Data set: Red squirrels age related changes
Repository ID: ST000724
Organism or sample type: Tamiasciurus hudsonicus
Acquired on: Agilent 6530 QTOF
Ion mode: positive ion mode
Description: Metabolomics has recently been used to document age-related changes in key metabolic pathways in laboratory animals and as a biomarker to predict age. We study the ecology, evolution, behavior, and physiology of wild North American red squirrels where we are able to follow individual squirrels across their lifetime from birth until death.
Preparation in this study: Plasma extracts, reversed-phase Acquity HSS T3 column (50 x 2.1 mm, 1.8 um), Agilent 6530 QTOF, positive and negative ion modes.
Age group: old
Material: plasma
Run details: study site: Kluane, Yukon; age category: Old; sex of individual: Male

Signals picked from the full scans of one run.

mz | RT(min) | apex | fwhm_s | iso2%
276.089 | 1.30 | 6.9e3 | 3 | -
167.074 | 1.30 | 4.2e3 | 5 | -
88.039 | 1.30 | 3.7e3 | 5 | -
197.985 | 1.30 | 3.7e3 | 5 | -
146.114 | 1.30 | 2.9e3 | 6 | -
125.020 | 1.31 | 9.7e3 | 5 | -
140.068 | 1.31 | 5.8e3 | 18 | -
169.057 | 1.32 | 3.7e3 | 7 | -
175.117 | 1.32 | 3.6e3 | 13 | -
363.154 | 1.33 | 4.0e3 | 4 | -
156.076 | 1.33 | 2.8e3 | 9 | -
123.043 | 1.34 | 1.4e4 | 6 | -
450.161 | 1.34 | 1.3e4 | 6 | -
119.048 | 1.34 | 6.6e3 | 7 | -
472.143 | 1.34 | 5.6e3 | 5 | -
241.152 | 1.34 | 4.1e3 | 8 | -
130.083 | 1.34 | 4.0e3 | 7 | -
280.091 | 1.34 | 2.8e3 | 4 | -
188.127 | 1.35 | 7.8e3 | 17 | -
205.067 | 1.35 | 4.5e3 | 20 | -
231.115 | 1.35 | 3.3e3 | 5 | -
258.108 | 1.35 | 2.8e3 | 9 | -
575.126 | 1.36 | 8.9e3 | 27 | -
127.036 | 1.37 | 9.0e3 | 8 | -
245.080 | 1.38 | 3.5e3 | 6 | -
113.034 | 1.39 | 8.8e3 | 5 | -
267.059 | 1.39 | 7.3e3 | 5 | -
613.161 | 1.40 | 3.5e3 | 5 | 16
276.103 | 1.41 | 5.9e3 | 4 | -
276.100 | 1.42 | 6.3e3 | 5 | -
222.080 | 1.42 | 8.8e3 | 5 | -
490.160 | 1.42 | 4.4e3 | 6 | -
185.043 | 1.43 | 3.3e3 | 6 | -
164.074 | 1.45 | 3.9e3 | 18 | -
144.101 | 1.47 | 4.8e3 | 12 | -
230.156 | 1.47 | 2.9e3 | 8 | -
69.070 | 1.48 | 8.6e3 | 11 | -
241.154 | 1.48 | 5.5e3 | 16 | -
176.124 | 1.48 | 3.1e3 | 6 | -
147.076 | 1.50 | 9.5e3 | 9 | -
176.071 | 1.53 | 5.0e3 | 7 | -
432.234 | 1.53 | 4.7e3 | 10 | -
340.197 | 1.54 | 1.0e4 | 5 | -
231.084 | 1.54 | 5.4e3 | 5 | -
258.112 | 1.56 | 2.8e3 | 8 | -
492.206 | 1.57 | 2.9e3 | 6 | -
290.129 | 1.61 | 3.3e3 | 6 | -
432.156 | 1.62 | 4.5e3 | 16 | -
88.103 | 1.62 | 3.0e3 | 16 | -
238.155 | 1.63 | 8.9e3 | 10 | -
278.125 | 1.63 | 6.0e3 | 7 | -
447.195 | 1.63 | 2.8e3 | 3 | -
146.081 | 1.69 | 4.9e3 | 6 | -
189.076 | 1.69 | 4.2e3 | 4 | -
185.042 | 1.69 | 3.4e3 | 5 | -
211.059 | 1.69 | 2.8e3 | 6 | -
211.064 | 1.70 | 2.8e3 | 4 | -
176.126 | 1.71 | 5.7e3 | 3 | -
194.117 | 1.71 | 3.5e3 | 48 | -
130.074 | 1.72 | 3.5e3 | 7 | -
222.081 | 1.73 | 1.2e4 | 4 | -
490.161 | 1.73 | 4.6e3 | 4 | 12
130.069 | 1.73 | 4.0e3 | 8 | -
172.979 | 1.73 | 3.3e3 | 3 | -
276.141 | 1.74 | 3.3e3 | 2 | -
144.066 | 1.77 | 1.8e4 | 4 | -
166.048 | 1.77 | 9.9e3 | 5 | -
296.197 | 1.77 | 7.6e3 | 5 | -
186.112 | 1.80 | 9.6e3 | 10 | -
161.078 | 1.80 | 3.4e3 | 6 | -
178.110 | 1.80 | 3.4e3 | 5 | -
189.008 | 1.80 | 3.1e3 | 7 | -
231.084 | 1.82 | 1.1e4 | 5 | -
499.164 | 1.82 | 3.6e3 | 6 | -
154.053 | 1.82 | 1.6e4 | 9 | -
268.104 | 1.82 | 1.6e4 | 8 | -
221.092 | 1.83 | 8.1e3 | 10 | -
294.242 | 1.83 | 5.7e3 | 7 | -
115.039 | 1.83 | 5.0e3 | 9 | -
136.043 | 1.83 | 4.1e3 | 13 | -
175.048 | 1.84 | 1.1e4 | 13 | -
443.129 | 1.84 | 5.5e3 | 7 | -
224.127 | 1.85 | 4.5e3 | 12 | -
187.059 | 1.86 | 2.9e3 | 5 | -
552.180 | 1.87 | 7.9e3 | 5 | -
422.112 | 1.87 | 4.2e3 | 5 | -
147.076 | 1.87 | 4.2e3 | 24 | -
556.143 | 1.87 | 3.0e3 | 6 | -
353.041 | 1.87 | 2.8e3 | 8 | -
276.144 | 1.90 | 8.5e3 | 12 | -
428.262 | 1.91 | 5.3e3 | 6 | -
214.634 | 1.92 | 3.0e3 | 7 | -
326.089 | 1.95 | 4.9e3 | 4 | -
203.053 | 1.98 | 5.8e3 | 32 | -
202.052 | 2.01 | 3.4e3 | 8 | -
212.091 | 2.04 | 4.0e3 | 8 | -
97.969 | 2.05 | 3.0e3 | 42 | -
61.040 | 2.06 | 6.0e3 | 18 | -
220.100 | 2.07 | 5.1e3 | 11 | -
174.112 | 2.07 | 3.0e3 | 8 | -
144.065 | 2.10 | 1.6e4 | 6 | -
166.048 | 2.10 | 5.6e3 | 6 | -
182.985 | 2.10 | 4.0e3 | 45 | -
227.053 | 2.11 | 3.1e3 | 5 | -
293.243 | 2.12 | 5.5e3 | 6 | -
189.107 | 2.12 | 5.7e3 | 7 | -
139.038 | 2.14 | 4.4e3 | 12 | -
252.123 | 2.15 | 8.2e3 | 7 | -
147.073 | 2.15 | 3.7e3 | 14 | -
279.101 | 2.17 | 4.6e3 | 10 | -
271.092 | 2.18 | 6.4e3 | 7 | -
170.081 | 2.22 | 3.1e3 | 5 | -
94.065 | 2.24 | 4.9e3 | 9 | -
231.074 | 2.24 | 4.6e3 | 9 | -
136.075 | 2.24 | 4.5e3 | 10 | -
158.153 | 2.25 | 1.5e4 | 8 | -
163.085 | 2.25 | 3.5e3 | 9 | -
171.064 | 2.26 | 3.0e3 | 24 | -
169.061 | 2.29 | 6.7e3 | 10 | -
191.046 | 2.29 | 5.6e3 | 11 | -
141.052 | 2.29 | 4.6e3 | 10 | -
153.065 | 2.31 | 8.7e3 | 4 | -
101.060 | 2.31 | 7.2e3 | 13 | -
82.989 | 2.31 | 3.6e3 | 11 | -
151.096 | 2.32 | 6.1e3 | 10 | -
247.129 | 2.32 | 5.7e3 | 11 | -
367.150 | 2.33 | 7.9e3 | 7 | 6
290.159 | 2.35 | 2.9e3 | 8 | -
172.977 | 2.40 | 5.7e3 | 36 | -
84.960 | 2.40 | 5.1e3 | 37 | -
182.087 | 2.40 | 3.6e3 | 7 | -
185.044 | 2.40 | 3.4e3 | 4 | -
125.986 | 2.42 | 1.3e4 | 39 | -
279.101 | 2.42 | 7.9e3 | 4 | -
298.114 | 2.42 | 2.8e3 | 7 | -
125.059 | 2.43 | 3.4e3 | 4 | -
158.003 | 2.44 | 3.7e3 | 34 | -
291.040 | 2.49 | 3.3e3 | 3 | -
210.016 | 2.50 | 2.7e3 | 2 | -
534.167 | 2.51 | 3.7e3 | 4 | -
427.089 | 2.52 | 6.7e3 | 3 | -
107.017 | 2.52 | 3.5e3 | 9 | -
570.193 | 2.53 | 5.6e3 | 4 | -
169.057 | 2.53 | 3.0e3 | 10 | -
137.013 | 2.54 | 3.8e3 | 10 | -
190.071 | 2.54 | 3.4e3 | 6 | -
311.090 | 2.55 | 1.1e4 | 9 | -
247.093 | 2.55 | 1.1e4 | 4 | -
303.038 | 2.55 | 5.4e3 | 5 | -
148.043 | 2.55 | 4.1e3 | 8 | -
496.154 | 2.55 | 2.9e3 | 5 | -
132.022 | 2.56 | 3.1e3 | 7 | -
876.229 | 2.57 | 1.5e4 | 5 | 22
146.082 | 2.57 | 1.2e4 | 11 | -
103.022 | 2.57 | 9.8e3 | 8 | -
559.083 | 2.57 | 2.9e3 | 6 | -
534.176 | 2.57 | 2.9e3 | 2 | -
521.134 | 2.58 | 1.4e4 | 6 | 12
733.122 | 2.58 | 5.0e3 | 6 | 21
298.080 | 2.59 | 7.6e3 | 7 | -
239.047 | 2.60 | 3.9e3 | 8 | -
141.018 | 2.62 | 3.0e3 | 4 | -
279.064 | 2.63 | 4.4e3 | 4 | -
84.930 | 2.63 | 4.3e3 | 6 | -
269.940 | 2.63 | 4.2e3 | 6 | -
158.119 | 2.63 | 3.3e3 | 2 | -
158.149 | 2.71 | 6.8e3 | 4 | -
144.100 | 2.73 | 2.8e3 | 4 | -
61.039 | 2.74 | 4.6e3 | 36 | -
132.098 | 2.75 | 9.8e3 | 5 | -
298.113 | 2.76 | 3.2e3 | 7 | -
97.969 | 2.76 | 3.0e3 | 56 | -
173.126 | 2.77 | 3.4e3 | 5 | -
86.097 | 2.78 | 4.5e3 | 46 | -
195.110 | 2.78 | 3.8e3 | 6 | -
132.101 | 2.80 | 9.0e3 | 50 | -
180.100 | 2.82 | 6.2e3 | 7 | -
137.046 | 2.83 | 3.9e3 | 12 | -
302.196 | 2.84 | 6.9e3 | 6 | -
260.093 | 2.85 | 6.8e3 | 6 | -
238.110 | 2.85 | 4.2e3 | 10 | -
157.083 | 2.88 | 5.4e3 | 7 | -
199.107 | 2.92 | 7.7e3 | 10 | -
158.002 | 2.93 | 4.0e3 | 19 | -
276.180 | 2.93 | 1.1e4 | 8 | -
328.140 | 2.95 | 1.1e4 | 9 | -
207.088 | 2.98 | 1.2e4 | 11 | -
141.052 | 2.98 | 6.6e3 | 8 | -
485.091 | 2.98 | 4.4e3 | 7 | -
303.105 | 3.01 | 3.0e3 | 5 | -
185.078 | 3.02 | 1.3e4 | 6 | -
127.074 | 3.03 | 5.0e3 | 11 | -
182.079 | 3.03 | 3.2e3 | 13 | -
180.064 | 3.04 | 1.1e4 | 4 | -
158.081 | 3.05 | 6.1e3 | 5 | -
204.129 | 3.06 | 2.8e3 | 7 | -
307.667 | 3.07 | 1.7e4 | 4 | -
144.102 | 3.08 | 6.5e3 | 7 | -
282.119 | 3.08 | 3.9e3 | 5 | -
210.075 | 3.12 | 3.2e3 | 13 | -
